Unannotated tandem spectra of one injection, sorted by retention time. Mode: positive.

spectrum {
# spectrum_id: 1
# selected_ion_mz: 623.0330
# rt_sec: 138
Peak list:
623.031 / 100, 540.007 / 82, 393.971 / 55, 477.990 / 46
413.977 / 37, 558.017 / 35, 331.955 / 35, 455.986 / 34
475.994 / 32, 415.973 / 29, 289.944 / 25, 351.960 / 21
125.992 / 17, 269.938 / 15, 353.958 / 15, 311.949 / 13
291.940 / 13, 541.008 / 13, 287.950 / 12, 352.947 / 12
395.966 / 11, 333.950 / 11, 457.982 / 11, 329.958 / 10
290.928 / 10, 391.979 / 10, 309.952 / 10, 274.933 / 10
373.964 / 9, 371.968 / 8, 292.923 / 8, 245.938 / 8
354.940 / 7, 186.964 / 7, 349.964 / 7, 247.933 / 6
}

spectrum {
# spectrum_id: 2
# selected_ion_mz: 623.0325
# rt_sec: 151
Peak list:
623.032 / 100, 540.008 / 75, 477.988 / 41, 393.972 / 37
558.018 / 26, 455.987 / 26, 475.993 / 25, 413.979 / 21
415.973 / 18, 331.955 / 18, 351.960 / 17, 289.943 / 14
269.937 / 11, 125.992 / 10, 287.946 / 9, 291.940 / 9
290.928 / 8, 329.959 / 7, 457.983 / 7, 309.953 / 7
541.009 / 7, 373.964 / 7, 204.975 / 6, 349.964 / 5
}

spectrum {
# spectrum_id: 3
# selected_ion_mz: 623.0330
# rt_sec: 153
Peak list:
623.031 / 100, 540.007 / 71, 477.990 / 35, 393.971 / 33
475.992 / 28, 455.987 / 25, 413.978 / 23, 331.953 / 22
558.020 / 20, 415.973 / 17, 289.942 / 14, 541.009 / 14
269.939 / 13, 351.960 / 11, 125.992 / 10, 333.951 / 9
291.939 / 9, 329.958 / 9, 457.983 / 7, 290.927 / 7
311.948 / 7, 353.956 / 7, 287.948 / 6
}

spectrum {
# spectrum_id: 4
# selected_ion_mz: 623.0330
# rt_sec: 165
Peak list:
623.031 / 100, 540.006 / 95, 477.990 / 41, 393.971 / 38
475.993 / 35, 558.016 / 35, 455.989 / 32, 413.979 / 28
415.972 / 26, 331.954 / 25, 289.944 / 19, 457.983 / 14
351.960 / 13, 333.951 / 13, 125.991 / 12, 541.009 / 12
311.949 / 11, 269.939 / 11, 291.940 / 11, 290.926 / 10
329.959 / 10, 352.946 / 10, 204.974 / 9, 287.947 / 9
309.951 / 9, 353.958 / 8, 274.931 / 8, 186.963 / 8
248.983 / 8, 267.942 / 7, 371.966 / 7
}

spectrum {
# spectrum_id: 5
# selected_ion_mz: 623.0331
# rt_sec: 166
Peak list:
623.030 / 100, 540.007 / 70, 477.990 / 38, 393.969 / 32
558.016 / 30, 475.994 / 27, 455.986 / 23, 413.974 / 20
331.954 / 19, 415.971 / 16, 351.960 / 15, 289.943 / 12
125.991 / 12, 457.981 / 11, 329.958 / 11, 290.926 / 10
287.948 / 9, 353.958 / 9, 269.937 / 9, 373.965 / 9
395.966 / 7, 245.938 / 6, 349.966 / 6
}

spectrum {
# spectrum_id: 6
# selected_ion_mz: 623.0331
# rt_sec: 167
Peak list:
623.030 / 100, 540.005 / 78, 477.989 / 43, 393.970 / 40
475.994 / 31, 331.956 / 27, 558.017 / 27, 455.988 / 24
413.977 / 20, 289.942 / 20, 415.973 / 20, 351.961 / 16
269.936 / 11, 329.961 / 10, 290.925 / 10, 541.010 / 9
353.955 / 9, 373.967 / 8, 311.948 / 8, 309.952 / 7
287.948 / 7, 333.950 / 7, 274.932 / 7, 291.938 / 6
}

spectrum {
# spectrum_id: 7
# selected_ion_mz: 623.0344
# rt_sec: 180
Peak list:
623.031 / 100, 540.006 / 72, 477.989 / 40, 393.971 / 31
455.988 / 28, 331.954 / 28, 558.017 / 23, 413.978 / 23
475.994 / 20, 415.972 / 19, 351.961 / 12, 291.938 / 12
289.942 / 11, 125.992 / 9, 541.009 / 9, 269.939 / 8
353.954 / 8, 274.933 / 7, 290.927 / 7, 311.949 / 7
395.969 / 6, 287.946 / 6, 248.981 / 6
}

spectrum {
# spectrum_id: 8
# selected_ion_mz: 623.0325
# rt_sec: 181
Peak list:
623.031 / 100, 540.006 / 77, 477.990 / 49, 393.970 / 45
558.016 / 35, 413.976 / 31, 475.994 / 31, 455.988 / 28
331.955 / 25, 415.972 / 22, 351.960 / 20, 289.942 / 19
125.991 / 13, 290.927 / 13, 457.983 / 12, 269.937 / 11
291.939 / 11, 311.947 / 10, 373.964 / 10, 287.948 / 9
353.954 / 9, 333.947 / 8, 411.981 / 7, 395.966 / 7
329.955 / 7
}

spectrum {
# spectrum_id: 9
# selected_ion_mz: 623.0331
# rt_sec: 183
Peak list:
623.032 / 100, 540.005 / 69, 477.990 / 45, 393.970 / 33
455.987 / 26, 475.992 / 24, 558.018 / 24, 413.977 / 23
289.943 / 19, 331.954 / 19, 351.960 / 18, 415.974 / 13
352.945 / 11, 353.955 / 10, 269.937 / 9, 457.983 / 8
371.969 / 8, 291.939 / 8, 287.949 / 8, 541.011 / 8
329.959 / 8, 333.949 / 7, 274.933 / 7, 125.991 / 7
290.927 / 6, 373.965 / 6
}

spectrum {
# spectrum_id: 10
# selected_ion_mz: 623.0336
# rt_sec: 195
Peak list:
623.033 / 100, 540.006 / 74, 477.990 / 43, 393.972 / 36
475.995 / 27, 413.977 / 25, 331.954 / 25, 558.019 / 23
415.975 / 21, 455.987 / 20, 351.962 / 14, 289.943 / 14
269.938 / 13, 125.991 / 11, 333.951 / 10, 291.941 / 9
290.927 / 8, 353.958 / 8, 287.946 / 8, 457.982 / 7
329.956 / 7
}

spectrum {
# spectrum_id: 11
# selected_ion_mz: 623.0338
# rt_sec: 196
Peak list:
623.030 / 100, 540.008 / 73, 393.971 / 35, 477.989 / 34
475.993 / 32, 558.016 / 29, 413.978 / 27, 415.974 / 26
455.987 / 20, 331.953 / 19, 351.960 / 15, 289.943 / 15
291.940 / 14, 290.927 / 11, 333.949 / 10, 125.992 / 10
267.941 / 10, 353.955 / 10, 457.984 / 9, 541.009 / 9
269.935 / 9, 329.959 / 8, 287.949 / 8, 248.979 / 7
311.947 / 7, 373.965 / 7, 274.932 / 6
}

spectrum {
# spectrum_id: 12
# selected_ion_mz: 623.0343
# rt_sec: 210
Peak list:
623.033 / 100, 540.007 / 77, 477.990 / 37, 393.973 / 36
475.995 / 29, 558.018 / 28, 413.978 / 28, 455.988 / 25
415.975 / 22, 331.953 / 21, 351.961 / 18, 289.944 / 17
269.937 / 15, 125.992 / 13, 353.956 / 11, 291.939 / 11
287.949 / 10, 274.932 / 9, 541.012 / 9, 457.983 / 9
311.949 / 9, 329.957 / 8, 395.966 / 6
}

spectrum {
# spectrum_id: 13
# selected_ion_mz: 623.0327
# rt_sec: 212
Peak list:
623.032 / 100, 540.006 / 67, 393.971 / 37, 477.989 / 34
558.016 / 27, 455.987 / 25, 413.977 / 24, 475.993 / 24
415.973 / 18, 331.954 / 17, 351.961 / 14, 289.943 / 13
269.937 / 12, 457.983 / 9, 290.928 / 9, 291.938 / 8
125.991 / 8, 267.942 / 7, 333.951 / 7, 248.980 / 7
309.953 / 7, 287.947 / 7, 245.938 / 6, 247.935 / 6
}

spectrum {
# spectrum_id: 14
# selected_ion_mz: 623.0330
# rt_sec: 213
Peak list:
623.032 / 100, 540.006 / 73, 477.989 / 45, 393.971 / 39
455.988 / 32, 475.992 / 31, 331.953 / 27, 558.017 / 27
413.977 / 24, 289.944 / 18, 415.973 / 17, 269.938 / 16
351.962 / 14, 541.007 / 10, 395.967 / 10, 125.992 / 10
329.957 / 9, 373.964 / 9, 290.925 / 9, 311.946 / 9
291.939 / 9, 353.955 / 8, 349.962 / 8, 287.947 / 7
248.978 / 7, 186.964 / 6
}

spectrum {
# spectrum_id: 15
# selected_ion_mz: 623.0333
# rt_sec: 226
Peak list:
623.031 / 100, 540.005 / 82, 477.988 / 39, 393.970 / 37
475.993 / 32, 413.976 / 28, 558.016 / 27, 455.988 / 25
331.953 / 23, 415.973 / 21, 351.962 / 20, 289.944 / 17
274.932 / 14, 269.939 / 14, 125.992 / 12, 287.947 / 12
329.958 / 10, 541.009 / 10, 353.955 / 10, 309.952 / 9
333.948 / 9, 290.926 / 9, 352.945 / 8, 311.947 / 8
186.962 / 7, 373.965 / 7, 291.939 / 7
}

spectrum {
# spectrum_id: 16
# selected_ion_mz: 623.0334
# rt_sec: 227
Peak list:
623.030 / 100, 540.007 / 79, 393.970 / 47, 477.989 / 43
475.994 / 36, 558.017 / 36, 331.954 / 28, 455.987 / 27
413.977 / 26, 415.974 / 22, 351.960 / 15, 289.944 / 13
353.956 / 13, 269.938 / 12, 291.939 / 11, 290.929 / 11
333.951 / 11, 287.948 / 10, 541.009 / 10, 125.992 / 10
329.958 / 10, 457.982 / 10, 274.934 / 9, 373.965 / 9
352.945 / 8, 309.951 / 8, 395.967 / 7
}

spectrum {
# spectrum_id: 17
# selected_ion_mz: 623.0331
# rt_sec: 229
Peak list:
623.031 / 100, 540.007 / 72, 393.973 / 41, 477.990 / 39
455.987 / 28, 558.016 / 26, 331.955 / 23, 413.980 / 21
475.993 / 21, 415.974 / 21, 289.944 / 14, 351.961 / 14
136.076 / 11, 269.938 / 11, 333.950 / 10, 290.926 / 10
125.991 / 9, 395.967 / 9, 274.934 / 9, 247.932 / 9
541.006 / 8, 267.941 / 8, 457.983 / 8, 309.952 / 8
291.937 / 8, 292.921 / 7, 287.950 / 7, 311.948 / 7
329.958 / 7, 186.963 / 7, 414.960 / 6
}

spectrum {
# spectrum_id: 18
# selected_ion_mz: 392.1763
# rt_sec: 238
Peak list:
392.176 / 100, 381.184 / 19, 110.071 / 15, 124.075 / 13
84.080 / 13, 120.081 / 12, 72.080 / 12
}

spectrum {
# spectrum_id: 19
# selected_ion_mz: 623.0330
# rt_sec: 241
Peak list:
623.031 / 100, 540.007 / 72, 477.989 / 44, 393.970 / 38
475.994 / 34, 558.017 / 27, 331.955 / 22, 413.975 / 22
455.987 / 22, 415.977 / 18, 351.963 / 15, 289.944 / 14
290.927 / 13, 269.935 / 12, 353.955 / 10, 541.011 / 10
125.992 / 9, 332.941 / 8, 291.942 / 7, 292.924 / 7
287.949 / 7, 309.953 / 7, 373.966 / 7, 267.941 / 6
391.975 / 6, 186.964 / 6
}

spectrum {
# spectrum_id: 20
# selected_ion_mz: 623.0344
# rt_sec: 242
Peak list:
623.030 / 100, 540.005 / 74, 477.990 / 35, 393.970 / 34
558.018 / 27, 475.995 / 26, 331.953 / 24, 455.988 / 23
413.977 / 22, 289.943 / 17, 415.970 / 16, 351.960 / 13
125.992 / 12, 333.951 / 10, 373.967 / 10, 269.936 / 10
291.938 / 9, 290.929 / 8, 329.959 / 8, 349.964 / 8
287.947 / 7, 309.953 / 7
}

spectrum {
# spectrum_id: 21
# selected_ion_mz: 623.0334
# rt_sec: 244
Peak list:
623.032 / 100, 540.007 / 67, 393.972 / 33, 477.989 / 27
413.977 / 27, 475.993 / 27, 455.988 / 21, 558.017 / 19
331.953 / 19, 415.973 / 16, 289.945 / 15, 351.962 / 14
269.939 / 11, 541.006 / 10, 329.959 / 10, 291.939 / 10
290.929 / 9, 395.965 / 9, 353.957 / 8, 248.979 / 8
125.992 / 7
}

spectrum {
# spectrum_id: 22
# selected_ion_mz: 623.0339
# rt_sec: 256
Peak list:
623.031 / 100, 540.005 / 81, 477.990 / 43, 393.971 / 36
455.987 / 31, 475.994 / 30, 413.977 / 24, 331.956 / 22
558.018 / 20, 415.973 / 17, 351.960 / 17, 289.941 / 16
269.936 / 14, 353.956 / 13, 125.991 / 13, 287.947 / 10
329.958 / 10, 311.947 / 10, 373.966 / 10, 291.193 / 9
541.009 / 9, 267.941 / 8, 247.934 / 8, 290.927 / 7
}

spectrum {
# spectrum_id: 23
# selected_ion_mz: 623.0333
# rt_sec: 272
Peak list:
623.030 / 100, 540.007 / 62, 477.988 / 40, 393.971 / 35
475.995 / 26, 455.988 / 25, 558.015 / 25, 331.953 / 22
413.976 / 21, 415.975 / 14, 289.944 / 14, 351.959 / 13
541.009 / 11, 269.939 / 10, 290.927 / 10, 353.953 / 9
287.948 / 8, 333.950 / 8, 391.976 / 7, 125.990 / 7
248.980 / 6, 292.923 / 6
}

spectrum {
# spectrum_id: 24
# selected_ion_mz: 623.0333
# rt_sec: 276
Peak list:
623.032 / 100, 540.006 / 82, 393.973 / 43, 477.990 / 39
475.995 / 31, 558.016 / 29, 455.986 / 27, 331.954 / 24
413.978 / 24, 415.972 / 23, 351.959 / 20, 289.945 / 13
269.937 / 12, 311.945 / 10, 274.933 / 9, 373.965 / 9
353.956 / 9, 329.961 / 9, 125.992 / 8, 457.982 / 8
309.952 / 8, 186.964 / 6
}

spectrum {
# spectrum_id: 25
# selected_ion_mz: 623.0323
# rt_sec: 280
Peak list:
623.031 / 100, 540.006 / 88, 477.989 / 42, 393.971 / 38
475.995 / 34, 558.017 / 31, 413.979 / 27, 455.989 / 25
331.954 / 23, 415.970 / 20, 289.943 / 16, 351.960 / 15
291.938 / 12, 290.928 / 11, 269.938 / 11, 353.956 / 10
267.942 / 10, 125.991 / 9, 373.965 / 9, 274.932 / 9
329.958 / 8, 248.980 / 7
}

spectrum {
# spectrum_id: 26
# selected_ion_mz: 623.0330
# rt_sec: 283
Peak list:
623.031 / 100, 540.006 / 70, 477.989 / 33, 393.970 / 30
558.015 / 27, 475.996 / 25, 413.978 / 22, 455.989 / 22
289.943 / 21, 331.954 / 19, 415.971 / 16, 351.961 / 12
269.937 / 11, 541.012 / 10, 333.951 / 10, 125.992 / 10
373.965 / 9, 290.929 / 9, 287.947 / 8, 347.109 / 8
353.954 / 8, 457.983 / 8, 291.938 / 7, 309.952 / 7
}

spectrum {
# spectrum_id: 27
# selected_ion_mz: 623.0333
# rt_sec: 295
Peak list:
623.033 / 100, 540.007 / 75, 393.970 / 47, 477.990 / 45
475.995 / 32, 455.986 / 29, 558.018 / 28, 331.953 / 23
413.976 / 23, 415.974 / 19, 269.937 / 17, 289.943 / 17
351.960 / 16, 125.991 / 13, 395.965 / 11, 290.926 / 11
329.957 / 11, 541.008 / 10, 373.966 / 9, 457.982 / 8
247.932 / 8, 86.096 / 7, 309.953 / 7, 267.942 / 7
353.955 / 7
}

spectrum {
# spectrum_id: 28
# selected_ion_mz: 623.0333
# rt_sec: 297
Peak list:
623.032 / 100, 540.008 / 70, 477.989 / 44, 475.994 / 36
393.972 / 33, 558.016 / 29, 331.955 / 28, 455.986 / 26
413.977 / 24, 415.972 / 20, 289.944 / 20, 291.940 / 15
269.936 / 14, 351.961 / 13, 353.956 / 12, 329.958 / 12
290.928 / 12, 457.985 / 11, 125.991 / 10, 333.953 / 10
478.988 / 10, 186.963 / 8, 287.949 / 8, 168.003 / 8
204.974 / 7, 129.101 / 6
}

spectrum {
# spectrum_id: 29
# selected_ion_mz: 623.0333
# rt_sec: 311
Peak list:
623.032 / 100, 540.005 / 74, 477.990 / 41, 393.971 / 39
475.994 / 26, 558.016 / 26, 455.988 / 24, 331.953 / 21
413.976 / 21, 415.974 / 19, 289.943 / 17, 351.960 / 13
290.927 / 12, 541.010 / 10, 333.949 / 10, 457.984 / 9
352.946 / 9, 269.938 / 9, 248.979 / 8, 70.065 / 7
204.974 / 7, 287.950 / 7, 86.096 / 6, 247.933 / 6
}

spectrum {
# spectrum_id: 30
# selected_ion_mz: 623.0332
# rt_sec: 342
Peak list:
623.031 / 100, 540.006 / 81, 477.990 / 47, 393.970 / 35
331.954 / 32, 475.995 / 29, 558.015 / 29, 455.987 / 28
413.976 / 22, 351.961 / 18, 289.943 / 18, 415.974 / 16
269.937 / 13, 86.097 / 12, 125.992 / 12, 541.012 / 12
373.964 / 11, 291.936 / 11, 329.959 / 10, 333.949 / 10
352.946 / 10, 274.933 / 10, 457.984 / 10, 353.954 / 9
309.952 / 9, 290.927 / 9, 395.966 / 8
}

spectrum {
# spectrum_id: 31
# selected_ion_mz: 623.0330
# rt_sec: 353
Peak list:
623.032 / 100, 540.007 / 66, 477.990 / 40, 393.971 / 36
455.988 / 30, 475.995 / 28, 413.976 / 23, 558.018 / 22
415.973 / 21, 331.953 / 19, 351.962 / 17, 289.944 / 14
125.991 / 12, 290.928 / 11, 541.010 / 11, 269.938 / 10
287.949 / 9, 353.955 / 8, 86.097 / 8, 333.951 / 8
275.198 / 8, 291.939 / 6, 84.080 / 6
}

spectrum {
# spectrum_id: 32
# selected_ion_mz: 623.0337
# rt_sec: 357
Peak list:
623.032 / 100, 540.008 / 85, 477.989 / 42, 393.970 / 31
475.995 / 29, 558.015 / 26, 455.988 / 25, 413.979 / 24
331.955 / 24, 415.973 / 22, 351.960 / 19, 290.929 / 14
541.006 / 12, 289.945 / 12, 125.992 / 10, 274.932 / 9
287.947 / 9, 269.937 / 9, 333.200 / 9, 329.956 / 9
395.967 / 9, 291.936 / 7
}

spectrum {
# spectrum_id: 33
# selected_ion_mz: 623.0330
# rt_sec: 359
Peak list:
623.031 / 100, 540.007 / 78, 477.990 / 40, 393.971 / 37
475.994 / 36, 455.987 / 31, 415.972 / 25, 331.954 / 24
413.976 / 23, 558.014 / 23, 351.962 / 20, 312.215 / 17
289.942 / 14, 290.927 / 13, 125.991 / 10, 287.949 / 9
274.932 / 9, 311.949 / 8, 86.096 / 7
}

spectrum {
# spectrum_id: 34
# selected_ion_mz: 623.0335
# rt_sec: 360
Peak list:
623.031 / 100, 540.006 / 65, 477.990 / 38, 393.971 / 31
558.017 / 28, 475.992 / 24, 312.215 / 22, 413.977 / 21
351.960 / 21, 331.953 / 18, 455.987 / 18, 415.973 / 14
289.943 / 12, 125.992 / 11, 290.929 / 11, 457.982 / 9
541.010 / 9, 269.937 / 9, 287.947 / 8, 274.930 / 7
333.948 / 7, 86.097 / 7
}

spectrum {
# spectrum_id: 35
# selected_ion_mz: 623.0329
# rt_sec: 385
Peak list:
623.031 / 100, 540.008 / 74, 393.970 / 39, 477.992 / 34
558.014 / 30, 475.995 / 30, 331.955 / 26, 455.987 / 26
413.977 / 23, 415.972 / 20, 351.962 / 18, 289.943 / 13
183.150 / 13, 125.991 / 12, 373.967 / 11, 541.009 / 11
290.927 / 10, 291.939 / 10, 274.932 / 9, 287.950 / 9
353.955 / 8
}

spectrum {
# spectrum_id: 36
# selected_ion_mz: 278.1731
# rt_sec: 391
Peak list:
278.173 / 100, 149.023 / 6
}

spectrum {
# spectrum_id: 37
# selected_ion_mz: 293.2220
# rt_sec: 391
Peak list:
293.223 / 100, 150.115 / 9, 275.211 / 8, 177.138 / 3
84.081 / 3, 247.217 / 3
}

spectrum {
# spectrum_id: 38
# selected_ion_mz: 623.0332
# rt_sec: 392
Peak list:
623.030 / 100, 540.006 / 82, 477.990 / 45, 393.971 / 37
558.015 / 28, 475.993 / 24, 455.987 / 23, 413.976 / 22
331.956 / 21, 415.973 / 20, 351.960 / 20, 289.943 / 16
290.927 / 11, 333.946 / 11, 541.010 / 10, 125.992 / 10
353.956 / 10, 287.950 / 10, 274.932 / 9, 269.937 / 9
278.174 / 9, 291.940 / 8
}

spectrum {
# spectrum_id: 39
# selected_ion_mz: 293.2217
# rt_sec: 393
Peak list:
293.222 / 100, 275.212 / 11, 150.115 / 8, 177.138 / 4
247.218 / 3
}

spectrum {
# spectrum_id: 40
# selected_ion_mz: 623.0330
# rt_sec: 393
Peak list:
623.031 / 100, 540.006 / 73, 393.973 / 40, 477.990 / 39
475.995 / 27, 331.954 / 26, 455.987 / 26, 558.018 / 23
413.977 / 21, 415.975 / 19, 351.960 / 17, 290.926 / 15
289.944 / 14, 291.939 / 11, 125.991 / 10, 457.984 / 10
353.956 / 10, 269.939 / 9, 278.172 / 8
}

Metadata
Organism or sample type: Burkholderia cenocepacia
Instrument: impact II
Preparation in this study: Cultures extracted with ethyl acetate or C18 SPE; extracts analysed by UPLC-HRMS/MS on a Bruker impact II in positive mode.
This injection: genotype: wild type; method: positive mode, impact II; strain: K56-2; medium: synthetic CF sputum medium (SCFM2)
Title: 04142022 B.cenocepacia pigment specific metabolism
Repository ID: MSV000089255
